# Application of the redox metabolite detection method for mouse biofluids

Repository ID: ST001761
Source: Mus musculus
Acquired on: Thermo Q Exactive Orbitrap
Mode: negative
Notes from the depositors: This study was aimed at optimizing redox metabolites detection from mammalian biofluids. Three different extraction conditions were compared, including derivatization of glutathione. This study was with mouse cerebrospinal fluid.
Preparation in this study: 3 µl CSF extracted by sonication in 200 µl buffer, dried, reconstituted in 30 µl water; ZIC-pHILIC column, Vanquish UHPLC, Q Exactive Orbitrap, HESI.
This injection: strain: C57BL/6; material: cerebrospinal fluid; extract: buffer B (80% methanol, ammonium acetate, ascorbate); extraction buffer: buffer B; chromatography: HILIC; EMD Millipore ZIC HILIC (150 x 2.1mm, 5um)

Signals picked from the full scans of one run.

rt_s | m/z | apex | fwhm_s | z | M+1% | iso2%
1038 | 364.991 | 1.7e4 | 3 | - | - | -
1038 | 169.098 | 1.5e4 | 6 | - | - | -
1038 | 190.919 | 1.5e4 | 9 | - | - | -
1039 | 105.936 | 3.0e4 | 8 | - | - | -
1039 | 223.134 | 2.0e4 | 15 | - | - | -
1039 | 267.233 | 1.7e4 | 69 | - | - | -
1039 | 199.134 | 1.7e4 | 50 | - | - | -
1039 | 408.900 | 1.7e4 | 7 | - | - | -
1039 | 214.000 | 1.6e4 | 9 | - | - | -
1041 | 140.966 | 4.5e4 | 134 | - | - | -
1041 | 93.019 | 3.7e4 | 63 | - | - | -
1041 | 313.931 | 1.7e4 | 9 | - | - | -
1041 | 516.800 | 1.7e4 | 6 | - | - | -
1041 | 201.113 | 1.5e4 | 17 | - | - | -
1042 | 388.854 | 2.0e4 | 12 | - | - | -
1042 | 139.015 | 1.6e4 | 32 | - | - | -
1044 | 221.182 | 3.6e4 | 11 | - | - | -
1044 | 221.118 | 1.6e4 | 18 | - | - | -
1045 | 169.087 | 3.8e4 | 51 | - | - | -
1045 | 196.936 | 1.9e4 | 42 | - | - | -
1045 | 141.056 | 1.8e4 | 20 | - | - | -
1045 | 190.919 | 1.7e4 | 11 | - | - | -
1045 | 158.976 | 1.6e4 | 20 | - | - | -
1045 | 348.862 | 1.5e4 | 14 | - | - | -
1047 | 130.051 | 1.6e4 | 30 | - | - | -
1047 | 346.878 | 1.6e4 | 5 | - | - | -
1047 | 151.051 | 1.6e4 | 17 | - | - | -
1047 | 172.917 | 1.5e4 | 17 | - | - | -
1048 | 96.977 | 6.3e4 | 26 | - | - | -
1048 | 134.047 | 2.6e4 | 8 | - | - | -
1048 | 166.066 | 2.0e4 | 14 | - | - | -
1048 | 166.051 | 1.7e4 | 6 | - | - | -
1048 | 125.061 | 1.6e4 | 29 | - | - | -
1048 | 306.897 | 1.6e4 | 15 | - | - | -
1048 | 234.933 | 1.6e4 | 17 | - | - | -
1050 | 200.957 | 2.1e4 | 33 | - | - | -
1051 | 127.040 | 2.4e4 | 106 | - | - | -
1051 | 286.922 | 1.6e4 | 5 | - | - | -
1053 | 213.143 | 1.9e4 | 12 | - | - | -
1054 | 256.890 | 3.2e4 | 29 | - | - | -
1054 | 330.922 | 3.1e4 | 10 | - | - | -
1054 | 166.023 | 1.5e4 | 9 | - | - | -
1056 | 96.977 | 6.3e4 | 5 | - | - | -
1056 | 134.986 | 3.1e4 | 36 | - | - | -
1056 | 188.955 | 1.8e4 | 14 | - | - | -
1057 | 407.902 | 2.6e4 | 18 | - | - | -
1057 | 96.009 | 2.2e4 | 106 | - | - | -
1057 | 96.985 | 2.1e4 | 11 | - | - | -
1057 | 207.139 | 2.0e4 | 9 | - | - | -
1057 | 416.842 | 1.9e4 | 15 | - | - | -
1057 | 309.174 | 1.6e4 | 8 | - | - | -
1057 | 197.097 | 1.6e4 | 6 | - | - | -
1059 | 158.909 | 3.0e4 | 35 | - | - | -
1059 | 276.932 | 1.6e4 | 7 | - | - | -
1060 | 151.077 | 2.1e4 | 36 | - | - | -
1060 | 362.855 | 1.7e4 | 11 | - | - | -
1060 | 169.098 | 1.7e4 | 9 | - | - | -
1062 | 157.909 | 2.3e4 | 35 | - | - | -
1062 | 221.118 | 1.7e4 | 5 | - | - | -
1062 | 125.024 | 1.6e4 | 17 | - | - | -
1062 | 141.056 | 1.6e4 | 9 | - | - | -
1063 | 96.977 | 5.5e4 | 8 | - | - | -
1063 | 160.910 | 2.8e4 | 47 | - | - | -
1063 | 134.047 | 2.8e4 | 11 | - | - | -
1063 | 166.023 | 1.8e4 | 15 | - | - | -
1063 | 167.038 | 1.8e4 | 15 | - | - | -
1063 | 172.917 | 1.5e4 | 15 | - | - | -
1065 | 166.015 | 1.5e4 | 15 | - | - | -
1066 | 306.986 | 2.5e4 | 5 | - | - | -
1066 | 123.056 | 2.5e4 | 175 | - | - | -
1066 | 143.035 | 1.9e4 | 38 | - | - | -
1066 | 364.991 | 1.9e4 | 6 | - | - | -
1066 | 128.997 | 1.8e4 | 26 | - | - | -
1066 | 288.887 | 1.5e4 | 20 | - | - | -
1068 | 135.045 | 4.1e4 | 91 | - | - | -
1068 | 96.960 | 1.6e4 | 8 | - | - | -
1068 | 253.144 | 1.5e4 | 9 | - | - | -
1068 | 233.191 | 1.5e4 | 9 | - | - | -
1069 | 191.020 | 2.5e4 | 39 | - | - | -
1069 | 126.020 | 1.9e4 | 35 | - | - | -
1069 | 207.139 | 1.9e4 | 8 | - | - | -
1071 | 232.937 | 3.1e4 | 11 | - | - | -
1071 | 252.944 | 2.6e4 | 5 | - | - | -
1071 | 288.895 | 2.3e4 | 15 | - | - | -
1071 | 125.097 | 1.8e4 | 63 | - | - | -
1071 | 169.098 | 1.6e4 | 41 | - | - | -
1071 | 268.924 | 1.6e4 | 6 | - | - | -
1071 | 153.031 | 1.6e4 | 26 | - | - | -
1071 | 94.030 | 1.5e4 | 6 | - | - | -
1072 | 382.866 | 1.6e4 | 9 | - | - | -
1072 | 93.019 | 3.9e4 | 20 | - | - | -
1072 | 112.999 | 3.1e4 | 77 | - | - | -
1072 | 149.061 | 1.8e4 | 35 | - | - | -
1072 | 163.040 | 1.7e4 | 6 | - | - | -
1072 | 145.087 | 1.6e4 | 9 | - | - | -
1072 | 223.077 | 1.5e4 | 6 | - | - | -
1074 | 251.947 | 2.8e4 | 5 | - | - | -
1074 | 137.967 | 1.5e4 | 8 | - | - | -
1075 | 134.047 | 2.8e4 | 30 | - | - | -
1075 | 272.883 | 1.9e4 | 5 | - | - | -
1075 | 416.854 | 1.7e4 | 6 | - | - | -
1075 | 234.886 | 1.5e4 | 9 | - | - | -
1076 | 340.204 | 1.9e4 | 5 | - | - | -
1077 | 254.221 | 1.6e4 | 9 | - | - | -
1078 | 167.038 | 2.4e4 | 6 | - | - | -
1078 | 220.936 | 2.3e4 | 11 | - | - | -
1078 | 113.036 | 2.3e4 | 20 | - | - | -
1078 | 165.997 | 2.0e4 | 17 | - | - | -
1078 | 96.985 | 1.9e4 | 15 | - | - | -
1078 | 125.061 | 1.8e4 | 20 | - | - | -
1078 | 158.976 | 1.7e4 | 24 | - | - | -
1078 | 234.933 | 1.6e4 | 9 | - | - | -
1080 | 118.009 | 3.2e4 | 38 | - | - | -
1080 | 208.954 | 1.9e4 | 36 | - | - | -
1080 | 284.268 | 1.8e4 | 8 | - | - | -
1080 | 300.917 | 1.7e4 | 3 | - | - | -
1080 | 370.843 | 1.5e4 | 3 | - | - | -
1083 | 395.969 | 2.5e4 | 3 | - | - | -
1083 | 116.035 | 3.1e4 | 154 | - | - | -
1083 | 294.179 | 2.5e4 | 35 | - | - | -
1083 | 196.936 | 1.8e4 | 35 | - | - | -
1086 | 223.134 | 2.1e4 | 11 | - | - | -
1086 | 86.025 | 1.6e4 | 12 | - | - | -
1087 | 159.103 | 2.3e4 | 35 | - | - | -
1087 | 211.134 | 2.1e4 | 42 | - | - | -
1087 | 105.936 | 2.1e4 | 29 | - | - | -
1087 | 167.038 | 1.7e4 | 11 | - | - | -
1089 | 154.972 | 2.1e4 | 32 | - | - | -
1089 | 137.967 | 1.6e4 | 9 | - | - | -
1090 | 83.014 | 1.9e4 | 106 | - | - | -
1090 | 165.997 | 1.8e4 | 56 | - | - | -
1090 | 337.868 | 1.7e4 | 3 | - | - | -
1090 | 190.919 | 1.6e4 | 8 | - | - | -
1090 | 348.862 | 1.6e4 | 6 | - | - | -
1092 | 306.986 | 4.7e4 | 3 | - | - | -
1092 | 416.947 | 3.2e4 | 4 | - | - | -
1092 | 257.982 | 3.1e4 | 3 | - | - | -
1092 | 146.966 | 1.6e4 | 8 | - | - | -
1093 | 212.002 | 2.8e4 | 80 | - | - | -
1093 | 312.172 | 2.2e4 | 6 | - | - | -
1093 | 96.985 | 2.1e4 | 9 | - | - | -
1095 | 130.051 | 2.3e4 | 18 | - | - | -
1095 | 133.066 | 2.0e4 | 54 | - | - | -
1095 | 145.087 | 1.6e4 | 17 | - | - | -
1095 | 140.035 | 1.6e4 | 12 | - | - | -
1095 | 111.028 | 1.5e4 | 14 | - | - | -
1095 | 265.164 | 1.5e4 | 12 | - | - | -
1095 | 94.030 | 1.5e4 | 17 | - | - | -
1096 | 155.071 | 2.7e4 | 36 | - | - | -
1096 | 300.917 | 2.1e4 | 5 | - | - | -
1096 | 201.113 | 2.0e4 | 24 | - | - | -
1098 | 173.082 | 3.4e4 | 137 | - | - | -
1098 | 199.098 | 3.0e4 | 12 | - | - | -
1098 | 183.103 | 2.9e4 | 50 | - | - | -
1098 | 157.051 | 2.0e4 | 32 | - | - | -
1098 | 143.035 | 2.0e4 | 41 | - | - | -
1098 | 166.044 | 1.6e4 | 11 | - | - | -
1098 | 136.033 | 1.6e4 | 11 | - | - | -
1099 | 154.972 | 2.3e4 | 9 | - | - | -
1099 | 123.902 | 1.7e4 | 29 | - | - | -
1101 | 395.969 | 2.5e4 | 4 | - | - | -
1101 | 154.947 | 8.4e4 | 33 | - | - | -
1101 | 436.827 | 1.8e4 | 20 | - | - | -
1101 | 460.843 | 1.5e4 | 14 | - | - | -
1102 | 207.139 | 1.8e4 | 41 | - | - | -
1104 | 336.868 | 4.5e4 | 47 | 1 | 19 | -
1105 | 354.879 | 6.6e4 | 190 | - | - | -
1105 | 221.182 | 2.7e4 | 9 | - | - | -
1105 | 128.997 | 2.3e4 | 30 | - | - | -
1107 | 166.023 | 1.8e4 | 17 | - | - | -
1108 | 93.019 | 3.8e4 | 50 | - | - | -
1110 | 395.968 | 3.1e4 | 3 | - | - | -
1110 | 199.134 | 1.8e4 | 9 | - | - | -
1112 | 169.087 | 3.8e4 | 161 | - | - | -
1112 | 138.942 | 2.2e4 | 38 | - | - | -
1112 | 173.118 | 1.9e4 | 18 | - | - | -
1112 | 196.936 | 1.8e4 | 9 | - | - | -
1112 | 194.940 | 1.6e4 | 14 | - | - | -
1112 | 116.072 | 1.5e4 | 9 | - | - | -
1113 | 168.961 | 3.4e4 | 137 | - | - | -
1113 | 153.092 | 2.3e4 | 88 | - | - | -
1113 | 159.103 | 2.1e4 | 8 | - | - | -
1113 | 108.046 | 1.8e4 | 23 | - | - | -
1113 | 166.015 | 1.5e4 | 24 | - | - | -
1115 | 86.025 | 2.5e4 | 11 | - | - | -
1115 | 201.113 | 1.9e4 | 15 | - | - | -
1115 | 388.854 | 1.9e4 | 4 | - | - | -
1115 | 255.919 | 1.9e4 | 15 | - | - | -
1115 | 292.916 | 1.7e4 | 23 | - | - | -
1116 | 116.929 | 8.6e4 | 97 | - | - | -
1116 | 194.906 | 8.3e4 | 78 | - | - | -
1116 | 376.861 | 6.4e4 | 78 | - | - | -
1116 | 276.901 | 3.5e4 | 41 | - | - | -
1116 | 134.047 | 2.2e4 | 6 | - | - | -
1116 | 233.191 | 2.0e4 | 4 | - | - | -
1116 | 140.035 | 2.0e4 | 15 | - | - | -
1116 | 228.205 | 1.9e4 | 6 | - | - | -
1116 | 169.098 | 1.9e4 | 8 | - | - | -
1116 | 344.853 | 1.9e4 | 6 | - | - | -
1116 | 160.910 | 1.9e4 | 12 | - | - | -
1116 | 516.799 | 1.8e4 | 15 | - | - | -
1116 | 166.051 | 1.6e4 | 18 | - | - | -
1118 | 294.912 | 6.5e4 | 76 | - | - | -
1118 | 220.147 | 4.7e4 | 5 | - | - | -
1118 | 176.942 | 3.4e4 | 136 | - | - | -
1118 | 96.009 | 2.4e4 | 12 | - | - | -
1118 | 221.182 | 2.0e4 | 7 | - | - | -
1118 | 320.896 | 1.9e4 | 6 | - | - | -
1118 | 151.051 | 1.7e4 | 15 | - | - | -
1118 | 125.036 | 1.6e4 | 24 | - | - | -
1118 | 152.984 | 1.6e4 | 11 | - | - | -
1119 | 123.056 | 2.2e4 | 47 | - | - | -
1119 | 125.024 | 2.0e4 | 20 | - | - | -
1119 | 199.134 | 1.9e4 | 41 | - | - | -
1119 | 152.989 | 1.9e4 | 41 | - | - | -
1119 | 125.061 | 1.8e4 | 38 | - | - | -
1119 | 94.030 | 1.8e4 | 26 | - | - | -
1119 | 113.036 | 1.7e4 | 18 | - | - | -
1119 | 464.992 | 1.5e4 | 9 | - | - | -
1119 | 280.207 | 1.5e4 | 9 | - | - | -
1121 | 159.103 | 1.9e4 | 9 | - | - | -
1121 | 97.030 | 1.7e4 | 18 | - | - | -
1121 | 221.155 | 1.5e4 | 9 | - | - | -
1122 | 298.047 | 3.2e4 | 11 | - | - | -
1122 | 134.047 | 2.5e4 | 6 | - | - | -
1122 | 163.113 | 1.6e4 | 6 | - | - | -
1124 | 232.925 | 4.5e4 | 6 | - | - | -
1124 | 154.972 | 2.0e4 | 36 | - | - | -
1124 | 208.954 | 1.9e4 | 23 | - | - | -
1124 | 278.881 | 1.5e4 | 6 | - | - | -
1125 | 133.066 | 1.8e4 | 8 | - | - | -
1125 | 196.936 | 1.8e4 | 8 | - | - | -
1125 | 377.860 | 1.7e4 | 6 | - | - | -
1125 | 74.025 | 1.5e4 | 24 | - | - | -
1127 | 169.098 | 2.1e4 | 9 | - | - | -
1127 | 460.843 | 2.0e4 | 15 | - | - | -
1127 | 344.853 | 1.5e4 | 9 | - | - | -
1128 | 395.969 | 2.8e4 | 4 | - | - | -
1128 | 255.901 | 1.9e4 | 3 | - | - | -
1128 | 396.961 | 1.6e4 | 9 | - | - | -
1130 | 191.020 | 2.0e4 | 17 | - | - | -
1130 | 145.014 | 1.6e4 | 6 | - | - | -
1130 | 105.936 | 1.5e4 | 12 | - | - | -
1131 | 221.182 | 3.0e4 | 5 | - | - | -
1131 | 115.004 | 2.7e4 | 50 | - | - | -
1131 | 133.066 | 2.4e4 | 14 | - | - | -
1131 | 125.061 | 2.0e4 | 8 | - | - | -
1131 | 166.023 | 1.7e4 | 11 | - | - | -
1131 | 296.883 | 1.5e4 | 5 | - | - | -
1133 | 128.997 | 2.3e4 | 14 | - | - | -
1133 | 416.854 | 2.0e4 | 18 | - | - | -
1133 | 256.916 | 1.6e4 | 14 | - | - | -
1134 | 320.896 | 1.6e4 | 6 | - | - | -
1136 | 194.952 | 8.2e4 | 199 | - | - | -
1136 | 134.047 | 3.3e4 | 6 | - | - | -
1136 | 145.087 | 1.6e4 | 26 | - | - | -
1136 | 266.901 | 1.5e4 | 6 | 3 | 79 | -
1137 | 201.113 | 2.1e4 | 41 | - | - | -
1137 | 340.204 | 1.8e4 | 10 | - | - | -
1137 | 212.075 | 1.5e4 | 12 | - | - | -
1137 | 436.827 | 1.5e4 | 9 | - | - | -
1139 | 93.019 | 3.1e4 | 6 | - | - | -
1139 | 211.134 | 2.0e4 | 21 | - | - | -
1139 | 352.869 | 1.6e4 | 5 | - | - | -
1140 | 182.964 | 2.5e4 | 11 | - | - | -
1140 | 166.023 | 1.9e4 | 9 | - | - | -
1140 | 125.061 | 1.8e4 | 21 | - | - | -
1142 | 96.977 | 5.3e4 | 14 | - | - | -
1142 | 179.056 | 2.0e4 | 30 | - | - | -
1142 | 169.098 | 1.9e4 | 29 | - | - | -
1142 | 123.009 | 1.8e4 | 38 | - | - | -
1142 | 255.901 | 1.8e4 | 6 | - | - | -
1142 | 166.066 | 1.7e4 | 42 | - | - | -
1142 | 312.172 | 1.5e4 | 11 | - | - | -
1143 | 93.019 | 2.6e4 | 8 | - | - | -
1143 | 286.922 | 2.4e4 | 18 | - | - | -
1143 | 207.139 | 1.7e4 | 24 | - | - | -
1143 | 108.045 | 1.7e4 | 15 | - | - | -
1143 | 277.145 | 1.6e4 | 11 | - | - | -
1145 | 482.825 | 2.2e4 | 24 | - | - | -
1145 | 306.897 | 2.1e4 | 6 | - | - | -
1145 | 422.858 | 1.7e4 | 15 | - | - | -
1145 | 312.902 | 1.6e4 | 21 | - | - | -
1145 | 149.061 | 1.5e4 | 14 | - | - | -
1146 | 234.945 | 5.9e4 | 24 | - | - | -
1146 | 382.866 | 4.9e4 | 13 | - | - | -
1146 | 316.894 | 4.8e4 | 51 | - | - | -
1146 | 310.878 | 3.8e4 | 20 | - | - | -
1146 | 300.917 | 3.6e4 | 18 | - | - | -
1146 | 134.047 | 2.2e4 | 6 | - | - | -
1146 | 588.788 | 1.9e4 | 12 | - | - | -
1146 | 125.036 | 1.8e4 | 11 | - | - | -
1146 | 342.873 | 1.6e4 | 8 | - | - | -
1146 | 94.030 | 1.6e4 | 9 | - | - | -
1148 | 223.134 | 2.2e4 | 9 | - | - | -
1148 | 125.024 | 2.1e4 | 18 | - | - | -
1148 | 323.874 | 1.8e4 | 15 | - | - | -
1148 | 363.867 | 1.8e4 | 8 | - | - | -
1148 | 396.853 | 1.8e4 | 6 | - | - | -
1149 | 200.958 | 6.5e4 | 86 | - | - | -
1149 | 461.841 | 2.4e4 | 6 | - | - | -
1149 | 113.036 | 1.7e4 | 17 | - | - | -
1149 | 435.846 | 1.5e4 | 5 | - | - | -
1149 | 221.155 | 1.5e4 | 14 | - | - | -
1150 | 355.879 | 3.4e4 | 9 | - | - | -
1150 | 441.846 | 2.1e4 | 6 | - | - | -
1151 | 328.879 | 8.3e4 | 37 | - | - | -
1151 | 394.851 | 7.5e4 | 18 | - | - | -
1151 | 350.870 | 4.0e4 | 21 | - | - | -
1151 | 416.842 | 3.4e4 | 15 | - | - | -
1151 | 352.895 | 3.3e4 | 15 | - | - | -
1151 | 288.887 | 2.9e4 | 13 | - | - | -
1151 | 388.865 | 2.6e4 | 14 | - | - | -
1151 | 522.805 | 2.6e4 | 3 | - | - | -
1151 | 227.071 | 2.0e4 | 6 | - | - | -
1151 | 448.837 | 2.0e4 | 9 | - | - | -
1151 | 322.893 | 1.6e4 | 14 | - | - | -
1151 | 173.118 | 1.6e4 | 6 | - | - | -
1151 | 340.898 | 1.6e4 | 6 | - | - | -
1152 | 266.929 | 7.5e4 | 69 | - | - | -
1152 | 418.867 | 2.8e4 | 12 | - | - | -
1152 | 371.870 | 2.8e4 | 3 | - | - | -
1152 | 456.834 | 2.4e4 | 13 | - | - | -
1152 | 340.909 | 2.3e4 | 16 | - | - | -
1152 | 358.881 | 2.3e4 | 4 | - | - | -
1152 | 151.051 | 1.6e4 | 9 | - | - | -
1153 | 558.802 | 1.8e4 | 5 | - | - | -
1154 | 488.829 | 2.9e4 | 10 | - | - | -
1154 | 444.849 | 2.0e4 | 12 | - | - | -
1154 | 411.863 | 1.8e4 | 9 | - | - | -
1154 | 428.856 | 1.8e4 | 9 | - | - | -
1154 | 341.869 | 1.7e4 | 3 | - | - | -
1154 | 136.033 | 1.6e4 | 8 | - | - | -
1154 | 265.164 | 1.6e4 | 11 | - | - | -
1155 | 434.843 | 5.4e4 | 23 | - | - | -
1155 | 336.889 | 3.9e4 | 11 | - | - | -
1155 | 303.903 | 3.7e4 | 10 | - | - | -
1155 | 391.867 | 3.6e4 | 8 | - | - | -
1155 | 240.950 | 3.1e4 | 14 | - | - | -
1155 | 524.830 | 2.7e4 | 11 | - | - | -
1155 | 606.779 | 2.7e4 | 14 | - | - | -
1155 | 346.914 | 2.7e4 | 8 | - | - | -
1155 | 117.056 | 2.7e4 | 97 | - | - | -
1155 | 127.040 | 2.1e4 | 33 | - | - | -
1155 | 594.794 | 2.0e4 | 8 | - | - | -
1155 | 472.852 | 1.7e4 | 27 | - | - | -
1155 | 368.872 | 1.7e4 | 18 | - | - | -
1156 | 397.860 | 6.6e4 | 24 | - | - | -
1156 | 450.842 | 5.8e4 | 20 | - | - | -
1156 | 350.893 | 2.4e4 | 15 | - | - | -
1156 | 406.881 | 2.0e4 | 16 | - | - | -
1157 | 364.874 | 8.1e4 | 29 | - | - | -
1157 | 306.922 | 7.3e4 | 28 | - | - | -
1157 | 500.815 | 4.3e4 | 12 | - | - | -
1157 | 423.871 | 2.4e4 | 17 | - | - | -
1157 | 514.824 | 2.4e4 | 8 | - | - | -
1157 | 187.061 | 2.4e4 | 44 | - | - | -
1157 | 375.870 | 2.3e4 | 6 | - | - | -
1157 | 343.897 | 2.1e4 | 49 | - | - | -
1157 | 458.858 | 2.0e4 | 12 | - | - | -
1157 | 550.812 | 1.7e4 | 5 | - | - | -
1158 | 409.868 | 4.3e4 | 11 | - | - | -
1158 | 355.873 | 2.8e4 | 12 | - | - | -
1158 | 151.077 | 2.4e4 | 9 | - | - | -
1158 | 568.814 | 2.1e4 | 12 | - | - | -
1158 | 338.885 | 1.9e4 | 12 | - | - | -
1158 | 548.816 | 1.7e4 | 23 | - | - | -
1158 | 351.890 | 1.6e4 | 9 | - | - | -
1158 | 472.833 | 1.5e4 | 11 | - | - | -
1159 | 417.856 | 6.8e4 | 14 | - | - | -
1159 | 576.803 | 3.8e4 | 8 | - | - | -
1159 | 389.871 | 2.5e4 | 6 | - | - | -
1160 | 478.858 | 5.6e4 | 31 | - | - | -
1160 | 523.820 | 4.7e4 | 15 | - | - | -
1160 | 93.019 | 4.0e4 | 11 | - | - | -
1160 | 91.040 | 3.4e4 | 146 | - | - | -
1160 | 224.083 | 3.3e4 | 7 | - | - | -
1160 | 470.838 | 2.9e4 | 9 | - | - | -
1160 | 211.134 | 2.0e4 | 8 | - | - | -
1160 | 628.773 | 1.8e4 | 19 | - | - | -
1160 | 584.823 | 1.7e4 | 21 | - | - | -
1161 | 297.153 | 2.6e4 | 12 | - | - | -
1161 | 621.797 | 1.8e4 | 15 | - | - | -
1161 | 408.857 | 4.3e4 | 17 | - | - | -
1161 | 515.831 | 3.3e4 | 3 | - | - | -
1161 | 768.740 | 2.8e4 | 14 | - | - | -
1161 | 312.172 | 2.3e4 | 4 | - | - | -
1161 | 370.889 | 2.3e4 | 11 | - | - | -
1161 | 403.875 | 2.3e4 | 17 | - | - | -
1161 | 152.989 | 1.8e4 | 8 | - | - | -
1161 | 820.721 | 1.7e4 | 8 | - | - | -
1161 | 153.031 | 1.7e4 | 24 | - | - | -
1161 | 340.204 | 1.6e4 | 5 | - | - | -
1163 | 682.771 | 4.6e4 | 20 | - | - | -
1163 | 456.857 | 2.4e4 | 15 | - | - | -
1163 | 159.103 | 1.8e4 | 26 | - | - | -
1164 | 556.807 | 4.6e4 | 21 | - | - | -
1164 | 372.894 | 6.0e4 | 63 | - | - | -
1164 | 356.885 | 4.3e4 | 15 | - | - | -
1164 | 272.922 | 3.7e4 | 6 | - | - | -
